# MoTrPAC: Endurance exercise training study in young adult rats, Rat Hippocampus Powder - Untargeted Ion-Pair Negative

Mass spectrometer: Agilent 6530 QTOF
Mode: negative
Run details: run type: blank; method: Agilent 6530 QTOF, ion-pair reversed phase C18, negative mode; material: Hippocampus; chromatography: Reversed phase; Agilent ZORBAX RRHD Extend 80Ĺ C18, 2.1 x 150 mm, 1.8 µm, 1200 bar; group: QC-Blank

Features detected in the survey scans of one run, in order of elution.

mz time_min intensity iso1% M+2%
458.925 0.12 9.0e2 - -
750.898 0.14 1.1e3 - -
610.898 0.15 1.1e3 - -
700.925 0.15 9.5e2 - -
774.922 0.17 1.0e3 - -
593.944 0.17 8.3e2 - -
752.889 0.17 7.3e2 - -
558.954 0.19 1.6e3 - -
492.946 0.19 1.4e3 - -
316.978 0.19 1.3e3 - -
632.951 0.19 1.1e3 - -
620.925 0.19 1.1e3 - -
736.913 0.19 9.5e2 - -
538.922 0.20 1.0e3 - -
362.291 0.20 9.8e2 - -
533.916 0.22 1.0e3 - -
620.992 0.22 9.2e2 - -
714.959 0.22 8.6e2 - -
754.870 0.22 8.2e2 - -
812.856 0.22 7.7e2 - -
792.888 0.22 7.2e2 - -
674.945 0.24 1.3e3 - -
528.901 0.25 1.2e3 - -
350.948 0.25 8.4e2 - -
634.939 0.25 8.3e2 - -
678.954 0.25 7.9e2 - -
758.932 0.25 7.8e2 - -
716.919 0.27 9.5e2 - -
127.001 0.27 9.0e2 - -
644.844 0.27 8.4e2 - -
546.868 0.29 9.3e2 - -
339.301 0.29 8.1e2 - -
545.014 0.30 9.7e2 - -
176.988 0.30 8.3e2 - -
636.970 0.30 8.2e2 - -
119.035 0.32 1.1e3 - -
720.959 0.32 7.4e2 - -
774.918 0.35 1.0e3 - -
528.906 0.35 1.0e3 - -
732.930 0.35 8.3e2 - -
822.930 0.35 7.2e2 - -
116.972 0.37 1.1e3 - -
428.932 0.37 9.3e2 - -
650.911 0.37 8.5e2 - -
642.945 0.37 7.8e2 - -
736.899 0.37 7.6e2 - -
481.989 0.37 7.1e2 - -
410.938 0.39 1.3e3 - -
610.903 0.39 1.2e3 - -
612.912 0.39 1.0e3 - -
732.912 0.39 9.0e2 - -
616.931 0.40 1.7e3 - -
656.931 0.40 8.3e2 - -
692.915 0.42 1.5e3 - -
640.950 0.42 1.1e3 - -
674.938 0.42 1.1e3 - -
594.932 0.42 1.0e3 - -
754.862 0.44 9.2e2 - -
478.985 0.44 7.5e2 - -
452.917 0.45 1.4e3 - -
545.006 0.45 9.2e2 - -
710.877 0.45 8.3e2 - -
644.848 0.45 7.2e2 - -
682.957 0.45 6.9e2 - -
698.933 0.47 1.2e3 - -
710.890 0.47 1.0e3 - -
628.873 0.49 1.3e3 - -
654.900 0.49 1.0e3 - -
640.959 0.49 1.0e3 - -
726.850 0.49 8.5e2 - -
524.974 0.49 8.0e2 - -
596.958 0.49 7.8e2 - -
436.947 0.50 1.1e3 - -
468.885 0.50 9.5e2 - -
690.905 0.50 8.5e2 - -
450.921 0.52 1.3e3 - -
554.881 0.52 1.0e3 - -
722.949 0.54 9.0e2 - -
458.968 0.54 7.9e2 - -
756.944 0.54 7.7e2 - -
714.884 0.55 8.8e2 - -
620.998 0.55 8.7e2 - -
816.909 0.55 8.3e2 - -
713.872 0.57 9.0e2 - -
636.884 0.59 9.8e2 - -
546.867 0.59 8.3e2 - -
736.904 0.59 7.6e2 - -
628.989 0.59 7.4e2 - -
656.954 0.60 1.1e3 - -
602.940 0.60 7.9e2 - -
548.869 0.60 7.1e2 - -
762.964 0.60 7.0e2 - -
458.926 0.60 7.0e2 - -
450.924 0.62 1.2e3 - -
634.921 0.62 9.6e2 - -
438.968 0.62 9.2e2 - -
614.922 0.64 1.2e3 - -
614.981 0.64 7.6e2 - -
470.884 0.65 8.0e2 - -
798.930 0.65 7.0e2 - -
